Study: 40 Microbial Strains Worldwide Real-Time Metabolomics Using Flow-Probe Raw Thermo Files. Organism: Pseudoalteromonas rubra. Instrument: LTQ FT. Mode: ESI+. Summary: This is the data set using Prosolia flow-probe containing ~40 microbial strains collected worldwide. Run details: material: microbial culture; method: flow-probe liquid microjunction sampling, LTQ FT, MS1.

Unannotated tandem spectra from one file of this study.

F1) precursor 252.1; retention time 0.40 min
abundant (over 25%): [91.8, 184.9, 207.0, 224.0, 225.1, 235.0, 236.0, 237.0]
less abundant (5 to 25%): [132.8, 160.0, 160.9, 183.0, 184.0, 208.1, 209.0, 210.0, 211.0, 211.9, 222.1, 223.1, 234.0, 238.1]

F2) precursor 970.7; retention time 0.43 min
abundant (over 25%): [897.5, 898.7, 952.5, 953.5, 954.6]
less abundant (5 to 25%): [726.6, 840.6, 855.5, 879.5, 880.6, 881.6, 909.4, 910.4, 925.6, 926.5, 928.6, 934.7, 935.4, 936.4, 942.6]
low abundance (up to 5%): [899.7, 927.5]

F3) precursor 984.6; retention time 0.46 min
abundant (over 25%): [911.5, 912.6, 966.5, 967.5]
less abundant (5 to 25%): [615.5, 850.5, 854.5, 893.9, 923.5, 939.6, 940.7, 942.6, 949.1, 949.6, 950.4, 951.6, 956.5, 968.6]
low abundance (up to 5%): [867.8, 895.6, 906.7, 913.6]

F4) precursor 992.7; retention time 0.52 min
abundant (over 25%): [901.5, 902.6, 919.5, 974.5, 975.5]
less abundant (5 to 25%): [920.6, 948.6, 956.5, 957.4]
low abundance (up to 5%): [875.5, 931.6, 946.4, 949.6, 955.7, 976.5]
